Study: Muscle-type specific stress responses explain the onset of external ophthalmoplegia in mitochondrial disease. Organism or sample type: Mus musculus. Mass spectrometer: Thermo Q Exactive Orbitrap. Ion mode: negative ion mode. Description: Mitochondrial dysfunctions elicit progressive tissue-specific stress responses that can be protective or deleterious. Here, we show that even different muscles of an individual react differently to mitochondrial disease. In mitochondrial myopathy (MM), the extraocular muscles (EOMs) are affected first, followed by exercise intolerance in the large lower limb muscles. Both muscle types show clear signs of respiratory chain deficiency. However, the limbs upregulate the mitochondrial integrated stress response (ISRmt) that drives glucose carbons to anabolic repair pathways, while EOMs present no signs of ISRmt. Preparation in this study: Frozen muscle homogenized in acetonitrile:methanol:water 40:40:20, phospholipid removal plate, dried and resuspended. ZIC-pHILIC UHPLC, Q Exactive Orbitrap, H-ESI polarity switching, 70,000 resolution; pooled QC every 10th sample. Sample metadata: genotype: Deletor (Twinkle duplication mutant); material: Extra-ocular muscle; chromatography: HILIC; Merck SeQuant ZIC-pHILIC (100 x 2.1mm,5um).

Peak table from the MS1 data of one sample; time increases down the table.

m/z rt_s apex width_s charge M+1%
78.959 732 2.2e6 27 - -
94.981 732 1.1e6 191 - -
238.910 732 6.1e5 20 - -
198.918 732 3.3e5 18 - -
198.937 732 3.3e5 26 - -
565.048 732 3.2e5 8 - -
220.900 733 5.3e5 18 - -
166.961 734 2.7e5 11 - -
91.648 734 1.5e5 7 - -
308.898 736 7.5e5 28 - -
162.956 736 3.1e5 8 - -
86.025 736 1.7e5 8 - -
224.916 737 5.0e6 32 - -
264.908 737 2.3e6 38 - -
219.049 737 5.1e5 12 - -
191.020 737 3.3e5 25 - -
366.857 737 3.0e5 19 - -
207.015 737 2.7e5 9 - -
135.030 738 5.0e5 9 - -
300.885 738 4.4e5 20 - -
299.015 739 6.7e5 12 - -
359.120 739 3.9e5 8 - -
129.017 739 3.5e5 25 - -
320.997 739 3.1e5 9 - -
102.990 739 2.7e5 16 - -
263.038 740 1.3e6 13 - -
245.028 740 1.0e6 13 - -
201.038 741 1.8e6 12 - -
330.880 743 1.2e6 35 - -
241.031 743 1.1e6 9 - -
161.046 743 3.6e5 18 - -
168.962 743 2.2e5 8 - -
285.020 744 6.8e5 14 - -
458.826 744 3.8e5 23 - -
273.925 744 2.1e5 8 - -
370.873 745 1.2e6 25 - -
362.051 745 9.3e5 11 - -
384.033 745 3.6e5 13 - -
180.522 745 3.5e5 7 - -
162.964 745 2.3e5 6 - -
440.861 746 8.8e5 27 - -
406.015 746 3.4e5 9 - -
462.868 746 3.2e5 28 - -
85.030 746 3.0e5 27 - -
546.824 746 2.9e5 16 - -
56.996 746 2.7e5 11 - -
352.862 746 2.5e5 21 - -
124.002 747 1.1e6 60 - -
520.826 747 2.0e5 13 - -
91.649 747 1.7e5 13 - -
145.984 748 1.0e6 38 - -
436.845 748 8.3e5 30 - -
130.033 748 6.2e5 8 - -
281.005 748 4.5e5 12 - -
303.084 750 3.6e6 9 1 13
259.022 750 2.7e6 11 - -
60.980 750 2.2e6 5 - -
151.038 750 1.0e6 11 - -
325.066 750 1.0e6 11 1 35
268.924 750 8.3e5 29 - -
189.943 750 6.5e5 20 - -
285.073 750 6.4e5 9 - -
336.895 750 3.6e5 26 - -
230.936 750 3.0e5 32 - -
347.048 751 6.0e5 15 - -
160.962 751 5.2e5 14 - -
612.798 751 4.6e5 7 - -
212.955 751 3.2e5 6 - -
220.984 751 2.7e5 5 - -
369.029 751 2.6e5 8 - -
378.886 752 9.3e5 33 - -
250.940 752 5.0e5 41 - -
401.871 752 2.1e5 11 - -
356.904 753 1.3e6 33 - -
484.850 753 8.2e5 23 - -
59.985 753 2.8e5 14 - -
102.990 753 2.6e5 22 - -
129.092 753 2.4e5 12 - -
334.896 754 3.7e6 34 - -
272.922 754 3.7e6 36 - -
611.147 754 5.9e5 11 - -
440.886 754 5.7e5 25 - -
222.915 754 3.7e5 16 - -
323.883 754 2.9e5 12 - -
400.868 755 3.2e6 32 - -
140.978 755 1.6e6 46 - -
100.002 755 9.1e5 34 - -
506.832 755 8.4e5 19 - -
305.069 755 7.9e5 9 - -
229.935 755 4.6e5 33 - -
213.078 755 2.8e5 15 - -
80.012 757 5.1e6 36 - -
96.989 757 3.5e5 53 - -
206.950 758 3.8e6 45 - -
312.914 758 2.0e6 33 - -
347.886 758 8.2e5 23 - -
367.883 758 6.6e5 21 - -
129.017 759 3.0e5 13 - -
144.975 760 4.2e6 59 - -
295.907 760 3.1e5 7 - -
190.944 763 4.3e5 12 - -
168.962 765 2.5e5 28 - -
254.982 766 3.4e5 14 - -
269.249 768 2.3e5 20 - -
60.942 771 6.0e5 58 - -
85.030 771 3.0e5 7 - -
122.970 772 2.5e5 9 - -
350.870 774 3.9e5 22 - -
416.841 774 2.5e5 14 - -
103.040 774 2.4e5 21 - -
227.202 778 4.7e5 78 - -
166.054 780 2.6e5 14 - -
117.020 780 2.3e5 18 - -
288.895 781 4.5e5 34 - -
372.878 783 2.8e5 12 - -
310.878 784 6.8e5 27 - -
60.988 785 2.0e6 9 - -
244.906 785 1.4e6 22 - -
61.012 786 3.4e5 7 - -
143.071 787 2.7e5 9 - -
204.913 788 3.8e6 31 - -
240.890 788 3.9e5 20 - -
88.988 788 3.5e5 14 - -
116.960 790 4.1e6 9 - -
139.976 790 2.6e6 9 - -
158.935 790 8.0e5 9 - -
206.911 791 4.2e5 17 - -
240.880 791 3.5e5 9 - -
224.906 791 3.0e5 7 - -
56.996 792 4.0e6 18 - -
118.942 792 1.8e6 11 - -
173.009 792 7.0e5 11 - -
96.961 793 3.6e6 11 - -
160.949 793 2.6e6 8 - -
174.908 793 7.7e5 11 - -
326.852 793 4.3e5 19 - -
140.940 793 3.5e5 59 - -
60.990 794 2.2e6 12 - -
134.916 794 1.1e6 12 - -
174.918 794 5.6e5 33 - -
161.957 794 5.0e5 25 - -
190.882 794 3.5e5 9 - -
60.980 796 4.3e6 7 - -
139.976 796 4.1e6 6 - -
60.996 796 1.9e6 18 - -
129.019 796 3.3e5 12 - -
138.941 797 2.9e6 15 - -
200.942 797 8.8e5 33 - -
88.041 797 8.5e5 64 - -
87.009 797 5.3e5 37 - -
101.025 797 2.7e5 11 - -
61.005 798 3.0e6 7 - -
60.988 798 1.8e6 8 - -
60.997 798 1.7e6 15 - -
184.929 798 4.1e5 11 - -
256.864 798 3.2e5 32 - -
98.967 799 2.2e5 11 - -
91.649 799 1.7e5 26 - -
160.949 800 5.1e6 7 - -
182.931 800 3.8e6 55 - -
260.880 800 1.2e6 24 - -
342.826 800 6.1e5 19 - -
178.934 801 4.2e5 33 - -
138.941 803 3.2e6 8 - -
80.012 803 1.0e6 18 - -
304.870 804 5.9e5 25 - -
156.952 804 3.8e5 25 - -
117.020 804 2.7e5 14 - -
404.826 806 3.2e5 20 - -
85.030 806 3.0e5 34 - -
87.045 806 2.2e5 13 - -
116.962 807 2.3e5 7 - -
218.914 809 2.6e5 11 - -
221.891 809 1.7e5 12 - -
60.988 810 1.9e6 13 - -
272.837 810 5.1e5 39 - -
134.926 811 6.8e5 27 - -
222.885 813 9.3e5 38 - -
358.800 813 8.6e5 26 - -
322.842 813 4.3e5 28 - -
498.773 813 2.3e5 7 - -
138.992 814 3.5e5 12 - -
420.800 816 8.9e5 33 - -
282.888 816 6.0e5 45 - -
376.772 816 3.4e5 21 - -
360.798 816 2.8e5 21 - -
60.021 816 2.8e5 118 - -
320.844 817 1.8e6 36 - -
198.900 817 3.1e5 41 - -
294.826 817 2.9e5 18 - -
292.828 818 1.1e6 27 - -
398.818 818 9.4e5 28 - -
278.852 818 3.6e5 28 - -
60.943 818 3.5e5 9 - -
60.955 818 2.6e5 20 - -
115.976 818 2.3e5 23 - -
300.860 819 5.6e5 25 - -
382.844 819 3.8e5 41 - -
85.030 819 2.7e5 33 - -
103.040 819 1.8e5 18 - -
336.818 820 2.8e6 31 - -
162.948 820 9.5e5 45 - -
254.862 820 2.0e5 11 - -
154.915 821 3.5e6 41 - -
72.970 821 3.3e6 52 - -
238.859 821 2.6e6 33 - -
276.854 821 1.2e6 31 - -
141.974 821 1.1e6 48 - -
338.816 821 9.7e5 27 - -
374.773 821 8.1e5 21 - -
177.931 821 7.0e5 34 - -
161.953 821 4.5e5 23 - -
536.729 821 4.0e5 20 - -
242.895 821 3.6e5 31 - -
166.054 821 3.2e5 19 - -
198.910 821 3.1e5 32 - -
262.903 821 3.0e5 11 - -
256.870 821 2.7e5 9 - -
200.909 821 2.2e5 26 - -
61.006 823 3.1e6 6 - -
60.990 823 1.7e6 6 - -
183.965 823 6.8e5 48 - -
438.772 823 5.4e5 21 - -
115.040 823 2.9e5 68 - -
237.124 823 2.6e5 6 - -
59.997 823 2.6e5 52 - -
218.914 823 2.0e5 15 - -
179.056 823 1.8e5 12 - -
260.905 824 1.1e6 39 - -
190.892 824 5.8e5 45 - -
117.963 824 2.6e5 33 - -
298.862 825 2.1e6 33 - -
119.002 825 8.6e5 40 - -
156.914 825 5.9e5 32 - -
520.755 825 2.7e5 18 - -
138.992 825 2.6e5 11 - -
118.958 826 1.4e6 49 - -
254.872 826 9.8e5 27 - -
140.979 826 5.5e5 25 - -
61.006 827 4.2e6 5 - -
436.774 827 1.2e6 27 - -
196.926 827 4.4e5 25 - -
422.798 827 3.5e5 14 - -
100.986 829 2.3e6 47 - -
200.903 829 1.7e6 39 - -
84.009 829 1.1e6 222 - -
199.909 829 3.8e5 32 - -
116.962 829 2.8e5 11 - -
61.044 830 5.9e5 23 - -
216.916 831 1.1e6 34 - -
240.857 831 2.9e5 18 - -
60.968 831 2.8e5 36 - -
200.910 831 2.2e5 8 - -
400.816 832 2.6e5 11 - -
129.092 832 1.9e5 6 - -
237.864 836 3.6e5 38 - -
160.946 836 2.3e5 14 - -
174.918 837 2.4e5 18 - -
59.985 837 2.2e5 13 - -
162.954 838 2.5e5 13 - -
87.045 838 2.3e5 15 - -
74.968 839 2.9e5 42 - -
172.917 841 4.5e5 34 - -
237.124 843 2.1e5 14 - -
60.998 847 1.5e6 5 - -
156.939 850 3.4e5 15 - -
89.023 851 2.5e5 15 - -
60.997 858 1.8e6 6 - -
157.123 859 6.1e5 19 - -
85.030 859 2.6e5 20 - -
199.170 859 1.9e5 12 - -
61.018 860 3.1e5 19 - -
139.976 863 3.9e6 11 - -
60.988 865 1.5e6 19 - -
103.040 866 1.6e5 7 - -
59.014 870 1.6e6 90 - -
139.976 875 2.8e6 31 - -
172.917 875 2.5e5 25 - -
190.892 875 2.1e5 10 - -
156.939 878 2.2e5 12 - -
94.981 880 9.9e5 62 - -
115.040 881 2.2e5 10 - -
61.006 883 3.1e6 6 - -
60.988 883 1.8e6 8 - -
85.030 887 2.3e5 25 - -
133.014 893 3.0e5 66 - -
98.967 895 2.3e5 10 - -
227.202 896 3.2e5 71 - -
60.991 897 4.3e6 6 - -
114.057 900 1.5e5 13 - -
117.020 901 2.1e5 33 - -
144.976 901 1.9e5 20 - -
101.025 905 2.7e5 97 - -
91.649 907 1.5e5 8 - -
102.056 910 3.1e5 31 - -
94.993 910 2.2e5 19 - -
59.985 912 2.8e5 22 - -
103.015 912 2.1e5 13 - -
85.030 913 2.7e5 11 - -
94.981 916 1.1e6 47 - -
172.917 918 2.0e5 14 - -
59.014 919 1.5e6 22 - -
179.056 920 2.6e5 11 - -
114.933 923 3.5e5 9 - -
112.938 925 2.3e6 11 - -
61.005 926 1.5e6 6 - -
134.926 926 2.7e5 5 - -
213.078 926 2.4e5 35 - -
61.006 928 4.4e6 6 - -
60.998 928 1.9e6 13 - -
60.980 929 3.1e6 6 - -
103.015 929 1.4e5 18 - -
60.981 931 3.2e6 4 - -
171.139 932 2.3e5 11 - -
73.030 933 2.3e5 14 - -
61.006 935 4.8e6 8 - -
72.970 935 3.5e5 7 - -
116.929 936 2.3e5 10 - -
91.649 939 1.6e5 19 - -
60.988 941 1.7e6 19 - -
78.959 941 3.7e5 112 - -
74.025 942 2.0e5 11 - -
85.030 944 2.5e5 30 - -
61.005 945 2.9e6 6 - -
115.040 945 3.3e5 69 - -
102.056 945 2.3e5 5 - -
73.030 946 2.1e5 7 - -
60.010 947 1.9e5 13 - -
96.970 952 2.2e6 177 - -
60.981 954 4.7e6 7 - -
60.997 957 2.4e6 12 - -
100.986 959 3.3e5 8 - -
60.995 962 4.9e6 6 - -
199.170 963 2.1e5 13 - -
75.009 964 3.2e5 175 - -
102.056 964 2.7e5 17 - -
73.030 964 2.0e5 11 - -
191.020 966 1.0e6 116 - -
85.030 966 2.8e5 14 - -
145.098 968 1.8e6 19 - -
179.056 969 2.1e5 15 - -
61.031 970 2.5e5 36 - -
60.968 971 3.1e5 18 - -
74.025 972 2.5e5 8 - -
237.124 973 3.6e5 111 - -
160.949 973 2.2e5 8 - -
59.985 983 3.0e5 19 - -
136.950 985 1.8e5 12 - -
133.014 988 2.6e5 8 - -
74.994 990 6.1e5 76 - -
60.942 990 5.9e5 29 - -
61.006 991 4.5e6 6 - -
129.092 994 2.0e5 13 - -
86.025 994 1.9e5 8 - -
91.648 995 1.6e5 10 - -
85.030 998 2.5e5 21 - -
60.988 1001 1.6e6 11 - -
61.005 1003 3.0e6 7 - -
101.025 1003 2.2e5 39 - -
60.997 1004 1.6e6 35 - -
60.998 1006 1.4e6 18 - -
227.202 1006 2.9e5 48 - -
173.104 1009 3.5e6 17 1 8
98.967 1009 1.3e5 7 - -
131.083 1012 3.8e5 14 - -
117.020 1019 1.6e5 21 - -
59.985 1020 2.6e5 21 - -
60.981 1022 3.3e6 6 - -
74.025 1022 2.9e5 57 - -
60.999 1029 1.5e6 7 - -
136.949 1029 2.5e5 18 - -
128.035 1029 1.5e5 11 - -
91.649 1031 1.7e5 27 - -
213.078 1032 2.5e5 27 - -
100.986 1033 2.6e5 43 - -
102.056 1034 2.5e5 65 - -
85.030 1034 2.0e5 23 - -
71.014 1040 1.8e5 10 - -
117.020 1042 2.3e5 14 - -
133.014 1048 2.1e5 5 - -
62.013 1053 2.1e5 8 - -
86.025 1053 1.7e5 7 - -
179.056 1054 1.9e5 18 - -
61.006 1057 4.7e6 5 - -
129.092 1057 2.7e5 16 - -
136.950 1058 2.3e5 21 - -
75.009 1059 2.7e5 27 - -
152.927 1062 3.2e5 61 - -
60.997 1065 1.3e6 8 - -
60.998 1065 1.3e6 14 - -
143.071 1065 1.7e5 16 - -
116.072 1066 2.1e5 6 - -
60.998 1068 1.9e6 5 - -
136.950 1069 3.0e5 20 - -
60.988 1072 1.6e6 17 - -
87.045 1073 1.7e5 7 - -
148.962 1079 1.8e5 19 - -
91.029 1079 1.6e5 11 - -
115.040 1081 3.1e5 88 - -
227.202 1081 2.6e5 30 - -
